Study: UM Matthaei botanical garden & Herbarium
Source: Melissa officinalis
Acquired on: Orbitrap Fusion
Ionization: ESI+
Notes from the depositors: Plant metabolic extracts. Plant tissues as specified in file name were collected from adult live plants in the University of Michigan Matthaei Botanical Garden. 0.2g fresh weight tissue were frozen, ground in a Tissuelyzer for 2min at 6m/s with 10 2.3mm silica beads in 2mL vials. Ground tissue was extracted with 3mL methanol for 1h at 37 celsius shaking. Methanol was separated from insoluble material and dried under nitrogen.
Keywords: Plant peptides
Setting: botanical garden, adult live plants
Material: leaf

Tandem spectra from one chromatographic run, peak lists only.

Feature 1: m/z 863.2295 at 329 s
383.1016, 999; 425.1128, 728; 365.0919, 422; 407.1015, 407;
451.0892, 231; 261.0284, 183; 281.0688, 154; 237.0284, 139;
219.0179, 137; 347.0808, 109; 243.0178, 103; 201.0078, 77;
158.9968, 64; 185.0126, 63; 317.0689, 61; 203.0233, 61;
263.0581, 54; 213.0071, 47

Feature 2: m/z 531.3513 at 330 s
531.3507, 999; 177.0886, 198; 223.1299, 100; 207.0990, 82;
193.1203, 61; 253.1413, 59; 333.7781, 40; 333.8179, 38;
351.2889, 37; 203.0527, 23; 421.2239, 19

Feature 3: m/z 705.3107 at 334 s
659.2766, 999; 677.2860, 499; 641.2642, 193; 623.2619, 130;
682.2913, 122; 410.1760, 72; 257.7487, 64; 528.1912, 63;
467.7703, 62; 191.1447, 60; 331.3856, 59; 448.2282, 58;
140.0100, 58; 83.0607, 57; 172.9870, 56; 60.0568, 45

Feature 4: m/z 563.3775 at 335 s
177.0885, 999; 207.0991, 975; 253.1407, 716; 223.1302, 554;
283.1518, 251; 329.1935, 195; 193.1192, 81; 299.1829, 74;
131.1063, 51; 369.2249, 49; 251.1261, 44

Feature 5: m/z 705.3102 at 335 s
659.2773, 999; 677.2891, 481; 641.2644, 149; 623.2545, 103;
682.2914, 67; 543.3012, 50

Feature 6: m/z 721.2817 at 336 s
618.3096, 999; 582.2860, 418; 570.2842, 257; 559.2711, 158;
698.2668, 155; 541.2623, 150; 600.2952, 119; 543.2456, 80;
561.2544, 76; 584.2587, 76; 495.2164, 66; 523.2488, 63;
162.9221, 62; 673.9886, 60; 190.8724, 57; 440.1422, 55;
82.0880, 53; 113.1551, 48

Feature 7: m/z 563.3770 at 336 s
207.0991, 999; 177.0885, 933; 253.1409, 683; 223.1300, 521;
283.1510, 226; 329.1917, 122; 193.1199, 112; 369.2241, 55

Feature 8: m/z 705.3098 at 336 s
659.2772, 999; 677.2882, 475; 641.2650, 192; 623.2635, 109;
682.2947, 89; 127.0391, 50; 659.3894, 47

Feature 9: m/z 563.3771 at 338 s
207.0990, 999; 177.0885, 928; 253.1410, 619; 223.1304, 499;
283.1515, 259; 329.1933, 170; 193.1197, 111; 299.1834, 71;
369.2237, 45

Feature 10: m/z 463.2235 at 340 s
463.2229, 999; 287.0551, 520; 191.1069, 35

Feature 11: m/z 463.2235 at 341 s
287.0553, 999; 463.2231, 449

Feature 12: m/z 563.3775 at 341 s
207.0990, 999; 177.0885, 979; 253.1410, 738; 223.1304, 505;
283.1517, 215; 329.1918, 136; 333.7935, 106; 193.1199, 95;
333.8614, 45; 299.1841, 44

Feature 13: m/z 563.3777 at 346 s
207.0992, 999; 177.0885, 885; 253.1409, 725; 223.1303, 556;
283.1517, 240; 329.1917, 131; 193.1195, 100; 333.8144, 72;
299.1827, 66; 369.2226, 58; 131.1070, 48; 59.0499, 43

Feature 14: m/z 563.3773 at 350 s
207.0993, 999; 177.0887, 919; 253.1406, 759; 223.1306, 532;
283.1523, 256; 193.1198, 140; 329.1938, 116; 299.1836, 54;
369.2250, 53

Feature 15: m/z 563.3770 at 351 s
207.0991, 999; 177.0885, 966; 253.1409, 750; 223.1305, 496;
283.1510, 257; 193.1197, 129; 329.1931, 106; 299.1810, 48;
369.2251, 45

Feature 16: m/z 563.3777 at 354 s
207.0990, 999; 177.0885, 953; 253.1409, 729; 223.1302, 492;
283.1513, 236; 193.1202, 130; 329.1920, 118; 333.8074, 115;
299.1833, 55; 369.2260, 54

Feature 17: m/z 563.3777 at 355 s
207.0991, 999; 177.0885, 946; 253.1409, 719; 223.1303, 541;
283.1508, 205; 193.1204, 127; 329.1939, 107; 333.7739, 64;
369.2241, 59; 253.1153, 54; 299.1825, 50; 333.8150, 46

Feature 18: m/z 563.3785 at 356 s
207.0992, 999; 177.0885, 944; 253.1407, 615; 223.1303, 509;
283.1519, 248; 329.1930, 178; 369.2254, 82; 193.1201, 74;
299.1844, 43

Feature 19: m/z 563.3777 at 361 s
177.0885, 999; 207.0991, 981; 253.1409, 677; 223.1305, 537;
283.1502, 209; 193.1203, 116; 329.1921, 100; 131.1069, 61;
369.2228, 51; 299.1823, 49

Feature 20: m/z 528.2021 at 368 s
528.2026, 999; 152.0566, 261; 227.0843, 51; 492.2245, 43;
342.1558, 41; 302.1244, 40; 419.3024, 26; 101.9430, 25

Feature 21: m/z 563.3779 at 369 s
207.0993, 999; 177.0884, 974; 253.1407, 692; 223.1304, 556;
333.8032, 172; 283.1517, 159; 193.1199, 120; 329.1938, 89;
369.2256, 85; 333.8433, 73; 271.0218, 57; 205.8834, 54;
251.1248, 49; 141.0366, 49; 143.8115, 44; 144.0690, 42

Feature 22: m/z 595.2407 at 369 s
347.1859, 999; 329.1739, 416; 335.2571, 294; 271.1308, 75;
371.7638, 70; 245.1163, 69; 241.2142, 66; 206.9745, 61;
128.9961, 58

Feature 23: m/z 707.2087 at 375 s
397.1538, 999; 355.1432, 568; 441.1439, 117; 158.9969, 57;
333.8453, 54; 219.0184, 46

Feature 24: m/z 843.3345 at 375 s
397.1539, 999; 355.1431, 896; 158.9969, 103; 441.1426, 71;
219.0169, 70; 173.0126, 45; 81.0704, 45; 177.0076, 44

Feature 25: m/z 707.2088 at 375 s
397.1533, 999; 355.1429, 577; 441.1443, 108; 333.8439, 71;
158.9969, 60; 219.0182, 50

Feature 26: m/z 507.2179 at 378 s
489.2058, 999; 340.1912, 354; 443.2185, 290; 120.0811, 130;
471.1935, 85; 333.8434, 76; 301.1799, 55; 459.1927, 51;
329.1773, 45

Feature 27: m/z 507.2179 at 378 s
489.2056, 999; 443.2198, 308; 507.2170, 263; 340.1906, 242;
333.8451, 130; 120.0813, 103; 459.1975, 102; 301.1805, 66;
333.9095, 56; 329.1748, 56; 289.0532, 53; 311.1657, 51;
471.1918, 49; 333.8089, 48; 306.2266, 42

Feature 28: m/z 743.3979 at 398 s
743.3975, 999; 699.4062, 101; 634.3058, 62; 283.1302, 60;
53.9088, 39

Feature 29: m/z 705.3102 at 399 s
659.2768, 999; 677.2897, 468; 561.2564, 400; 641.2662, 277;
623.2578, 150; 682.2946, 90; 605.2427, 61; 525.2904, 53;
628.0737, 47; 664.2828, 46; 573.1010, 45; 520.3575, 44;
205.1582, 44; 579.2646, 42

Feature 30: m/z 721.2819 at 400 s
618.3089, 999; 523.2523, 324; 582.2872, 297; 541.2607, 254;
479.2708, 167; 600.2989, 162; 559.2792, 150; 570.2886, 139;
698.2663, 110; 475.2318, 83; 477.2470, 67; 584.2651, 64;
511.2473, 63; 641.3235, 56; 577.2886, 54; 621.2170, 50;
680.2635, 50; 505.2429, 50

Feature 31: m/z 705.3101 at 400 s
659.2777, 999; 677.2892, 445; 561.2556, 420; 641.2670, 343;
623.2568, 164; 682.2924, 140; 127.0391, 116; 579.2676, 63;
525.2881, 56; 605.2460, 54; 664.2815, 49; 507.2773, 46;
439.3482, 44; 145.0496, 42

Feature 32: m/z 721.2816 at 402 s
618.3087, 999; 523.2484, 304; 582.2880, 303; 541.2643, 278;
600.2986, 142; 479.2605, 131; 698.2681, 127; 570.2891, 125;
559.2723, 113; 662.2463, 79; 505.2393, 77; 621.2195, 72;
477.2455, 70; 603.2140, 63; 525.2295, 62; 463.2259, 58;
639.2260, 55; 511.2548, 54

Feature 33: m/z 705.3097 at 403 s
659.2773, 999; 677.2885, 466; 561.2558, 418; 641.2687, 374;
623.2573, 159; 682.2900, 156; 579.2686, 85; 605.2463, 76;
664.2828, 65; 525.2936, 49; 597.2754, 41

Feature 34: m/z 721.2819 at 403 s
618.3090, 999; 523.2528, 316; 541.2627, 265; 582.2881, 253;
600.2963, 172; 559.2735, 143; 570.2859, 131; 698.2727, 114;
479.2682, 107; 680.2637, 84; 475.2330, 73; 395.7227, 70;
523.3186, 66; 365.1250, 60; 180.0913, 58; 122.1150, 58;
469.2407, 58

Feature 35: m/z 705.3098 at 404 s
659.2763, 999; 677.2886, 471; 561.2557, 427; 641.2682, 295;
682.2948, 128; 623.2597, 101; 525.2883, 58; 543.2393, 49;
674.0076, 46

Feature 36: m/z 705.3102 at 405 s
659.2774, 999; 677.2881, 482; 561.2561, 468; 641.2700, 411;
623.2552, 171; 682.2924, 140; 245.1398, 73; 605.2459, 67;
234.9108, 63; 140.9716, 60; 208.0129, 58; 75.9701, 51

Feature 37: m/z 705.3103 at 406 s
659.2765, 999; 677.2878, 586; 641.2623, 279; 561.2555, 270;
623.2590, 130; 682.2938, 102; 579.2650, 68; 99.0463, 60;
507.2886, 60; 373.1305, 59; 68.9472, 45

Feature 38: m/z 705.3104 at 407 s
659.2778, 999; 677.2858, 530; 561.2567, 347; 641.2659, 219;
623.2524, 137; 682.2958, 123; 196.8392, 66; 190.9471, 59;
216.0600, 58

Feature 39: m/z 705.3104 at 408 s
659.2775, 999; 677.2871, 503; 561.2541, 320; 641.2667, 248;
682.2917, 139; 700.3046, 101; 351.1533, 98; 306.7362, 91;
200.9595, 69; 50.0105, 58

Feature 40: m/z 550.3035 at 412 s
550.3040, 999; 333.9052, 254; 192.0888, 114; 333.8696, 82;
139.9972, 75; 233.8792, 62; 271.0821, 61; 95.9109, 59;
333.9664, 58

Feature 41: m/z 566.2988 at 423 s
566.2981, 999; 342.1566, 444; 333.9012, 119; 510.2364, 75;
474.2136, 65; 152.0568, 62; 421.3945, 37; 550.7258, 33;
550.6540, 32; 82.9294, 29; 510.3799, 28; 255.8060, 27;
57.0304, 26; 125.9464, 24; 51.0248, 18

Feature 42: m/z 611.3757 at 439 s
611.3740, 999; 493.2743, 362; 347.1802, 262; 433.2540, 159;
579.3483, 88; 333.9308, 72; 333.9699, 53; 356.0712, 42;
575.7263, 29; 428.8861, 28; 187.0347, 27; 189.8031, 27

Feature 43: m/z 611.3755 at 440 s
611.3737, 999; 493.2739, 377; 433.2534, 242; 347.1805, 236;
465.2806, 58; 579.3464, 36; 356.0723, 26; 175.1445, 20;
213.0014, 20; 102.9520, 19; 263.9076, 18; 76.9653, 18;
206.1720, 17

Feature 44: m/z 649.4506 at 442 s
223.1304, 999; 177.0885, 870; 253.1406, 652; 207.0993, 501;
193.1201, 300; 269.1723, 78; 299.1839, 70; 131.1069, 61;
369.2267, 55; 283.1518, 48; 59.0499, 40

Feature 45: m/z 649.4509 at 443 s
223.1304, 999; 177.0886, 840; 253.1410, 555; 207.0990, 440;
193.1202, 308; 299.1838, 99; 269.1726, 90; 59.0500, 47;
131.1069, 43

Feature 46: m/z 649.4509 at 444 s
223.1304, 999; 177.0885, 879; 253.1409, 592; 207.0991, 465;
193.1198, 358; 269.1723, 102; 299.1837, 83; 283.1501, 62;
131.1069, 56; 59.0500, 42

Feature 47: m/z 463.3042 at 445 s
463.3034, 999; 287.0551, 277

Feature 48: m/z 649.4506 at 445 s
223.1304, 999; 177.0885, 832; 253.1409, 590; 207.0991, 504;
193.1198, 340; 299.1828, 96; 269.1721, 79; 131.1068, 53;
369.2252, 50; 283.1510, 43; 59.0500, 42

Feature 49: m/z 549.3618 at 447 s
207.0991, 999; 177.0885, 888; 253.1411, 865; 223.1303, 471;
163.0730, 314; 239.1251, 234; 315.1773, 160; 283.1515, 150;
269.1360, 138; 179.1038, 97; 193.1200, 91; 209.1142, 74;
369.2263, 65; 255.1564, 59; 251.1254, 49; 135.0808, 48;
131.1068, 46

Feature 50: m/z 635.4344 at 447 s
177.0885, 999; 223.1303, 902; 253.1408, 418; 207.0991, 407;
179.1042, 326; 193.1196, 286; 163.0727, 225; 239.1252, 215;
255.1568, 73; 209.1146, 70; 285.1678, 69; 131.1068, 57;
269.1729, 40

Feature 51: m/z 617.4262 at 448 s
177.0885, 999; 223.1304, 849; 193.1199, 746; 207.0989, 215;
253.1409, 204; 269.1724, 104; 131.1067, 76; 59.0501, 58

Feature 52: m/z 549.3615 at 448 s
207.0991, 999; 177.0885, 983; 253.1409, 846; 223.1305, 458;
163.0728, 333; 239.1253, 221; 283.1518, 143; 315.1778, 129;
269.1362, 117; 179.1038, 90; 193.1199, 88; 209.1150, 68;
131.1071, 53; 369.2251, 41

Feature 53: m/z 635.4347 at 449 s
177.0885, 999; 223.1304, 845; 207.0991, 427; 253.1408, 381;
179.1042, 306; 193.1198, 304; 239.1252, 221; 163.0728, 212;
209.1144, 82; 255.1564, 66; 131.1068, 57; 269.1369, 46;
59.0500, 44

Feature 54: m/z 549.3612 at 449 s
207.0990, 999; 177.0885, 950; 253.1408, 846; 223.1303, 460;
163.0728, 333; 239.1252, 223; 269.1361, 145; 315.1779, 144;
209.1148, 116; 283.1515, 112; 193.1199, 108; 179.1042, 91;
369.2238, 63; 131.1069, 57

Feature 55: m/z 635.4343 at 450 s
177.0885, 999; 223.1303, 897; 207.0990, 479; 253.1408, 385;
193.1199, 342; 179.1041, 313; 163.0728, 230; 239.1252, 200;
209.1146, 95; 255.1564, 61; 131.1068, 59; 269.1374, 46;
285.1673, 46; 269.1706, 46; 251.1245, 45; 369.2257, 41;
59.0499, 40

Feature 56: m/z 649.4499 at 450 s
223.1304, 999; 177.0885, 916; 253.1409, 629; 207.0991, 510;
193.1199, 351; 299.1827, 86; 269.1720, 85; 131.1068, 54;
283.1517, 52; 369.2254, 45

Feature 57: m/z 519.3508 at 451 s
184.0735, 999; 239.1251, 665; 223.1302, 647; 177.0883, 531;
209.1149, 460; 193.1199, 441; 255.1566, 307; 285.1671, 290;
185.0772, 196; 179.1042, 184; 253.1414, 107; 269.1719, 86;
59.0500, 45; 225.1457, 42; 131.1063, 40

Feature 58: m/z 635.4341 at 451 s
177.0885, 999; 223.1304, 892; 207.0991, 473; 253.1407, 360;
193.1199, 323; 179.1042, 303; 163.0729, 252; 239.1252, 179;
209.1149, 93; 131.1068, 74; 59.0500, 49; 255.1567, 48;
251.1249, 46; 285.1671, 43

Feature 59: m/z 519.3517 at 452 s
184.0735, 999; 239.1253, 360; 223.1304, 275; 185.0770, 246;
209.1147, 233; 177.0885, 201; 193.1199, 183; 285.1673, 169;
255.1564, 120; 269.1721, 61; 253.1414, 59; 179.1044, 52

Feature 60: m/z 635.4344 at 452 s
177.0886, 999; 223.1304, 848; 207.0991, 472; 253.1408, 351;
193.1199, 338; 179.1042, 295; 163.0728, 219; 239.1253, 151;
209.1149, 102; 255.1564, 52; 285.1681, 47; 369.2254, 45;
131.1068, 43

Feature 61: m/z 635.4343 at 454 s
177.0885, 999; 223.1304, 881; 207.0991, 429; 253.1409, 339;
193.1199, 297; 179.1042, 275; 163.0729, 219; 209.1149, 122;
239.1257, 118; 131.1067, 58; 369.2252, 56; 251.1248, 44;
59.0501, 44

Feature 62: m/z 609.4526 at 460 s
609.4612, 999; 95.0860, 128; 591.4391, 123; 517.4030, 122;
535.4135, 72; 107.0857, 71; 81.0704, 68; 121.1016, 65;
109.1015, 59; 67.0550, 57; 133.1016, 57; 83.0861, 54;
185.1331, 52; 209.1336, 50; 157.1013, 47; 149.1327, 46;
147.1172, 45; 145.1012, 44

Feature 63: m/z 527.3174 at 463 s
379.2067, 999; 497.3063, 425; 465.2801, 390; 263.1229, 165;
349.1962, 163; 527.3162, 129; 347.1807, 42

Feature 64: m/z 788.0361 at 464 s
184.0736, 999; 678.9243, 773; 608.5615, 415; 632.8823, 200;
626.5703, 165; 650.8959, 108; 185.0772, 104; 664.9107, 78;
590.5508, 68; 262.2532, 50; 686.5297, 40

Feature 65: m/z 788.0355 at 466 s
184.0735, 999; 608.5619, 450; 678.9240, 405; 626.5719, 206;
185.0773, 148; 632.8821, 85; 664.9099, 85; 590.5510, 83;
262.2527, 75; 280.2633, 64; 650.8977, 60; 746.3732, 54

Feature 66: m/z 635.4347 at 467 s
177.0885, 999; 223.1304, 755; 253.1409, 412; 207.0992, 397;
193.1198, 315; 179.1042, 295; 163.0729, 234; 239.1253, 164;
209.1147, 101; 131.1070, 65; 255.1563, 56; 251.1258, 46;
59.0500, 43; 293.1719, 42

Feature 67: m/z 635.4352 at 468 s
177.0886, 999; 223.1304, 817; 207.0993, 372; 239.1253, 341;
193.1198, 326; 179.1042, 294; 253.1410, 263; 163.0729, 221;
209.1147, 96; 285.1673, 75; 255.1554, 68; 547.3238, 66;
131.1071, 60; 269.1360, 55; 59.0500, 41

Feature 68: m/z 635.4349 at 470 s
177.0887, 999; 223.1306, 816; 547.3259, 430; 239.1255, 305;
179.1045, 287; 193.1194, 268; 207.0988, 265; 253.1403, 235;
163.0727, 176; 209.1143, 78; 285.1673, 67; 323.1813, 59;
295.1884, 59; 137.0967, 52; 184.1290, 49; 50.0431, 44

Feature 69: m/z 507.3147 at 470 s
207.0991, 999; 177.0885, 615; 283.1516, 484; 253.1409, 467;
329.1935, 162; 223.1305, 67

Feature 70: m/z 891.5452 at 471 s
207.0990, 999; 177.0885, 702; 677.3668, 680; 253.1410, 512;
645.3414, 423; 283.1513, 383; 235.1334, 363; 633.3424, 243;
329.1937, 231; 709.3904, 209; 617.3472, 182; 647.3569, 177;
277.1794, 125; 763.4431, 115; 223.1312, 114; 731.4184, 109;
649.3723, 93; 774.4722, 93

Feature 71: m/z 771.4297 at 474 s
545.2499, 999; 591.2926, 309; 621.3024, 296; 184.0737, 286;
557.2500, 266; 589.2783, 173; 191.1064, 158; 559.2664, 157;
177.0889, 108; 515.2754, 105; 513.2593, 102; 746.3023, 95;
383.3293, 92; 504.5527, 89; 406.0640, 85; 350.3460, 72;
210.9667, 69; 335.0251, 66

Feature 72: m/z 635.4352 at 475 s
177.0886, 999; 223.1304, 944; 253.1410, 551; 207.0990, 428;
179.1041, 397; 193.1199, 319; 239.1255, 304; 163.0731, 231;
209.1145, 134; 255.1562, 108; 285.1670, 78; 325.1989, 60;
369.2246, 56; 269.1722, 51; 131.1065, 47; 339.2139, 45;
269.1357, 42; 251.1262, 41

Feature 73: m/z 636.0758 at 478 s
223.1304, 999; 177.0885, 919; 253.1406, 499; 207.0990, 399;
224.1332, 329; 193.1199, 310; 179.1038, 291; 254.1433, 240;
163.0726, 219; 239.1255, 185; 178.0926, 181; 208.1018, 143;
209.1144, 123; 512.9498, 112; 184.0738, 101; 255.1567, 95;
180.1071, 71; 164.0757, 69

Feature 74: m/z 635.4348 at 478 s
223.1304, 999; 177.0885, 934; 253.1409, 576; 207.0991, 460;
193.1199, 379; 179.1041, 305; 163.0728, 231; 239.1252, 187;
209.1145, 116; 255.1569, 104; 285.1674, 77; 369.2249, 77;
269.1718, 62; 339.2144, 60; 325.1979, 50; 251.1263, 48
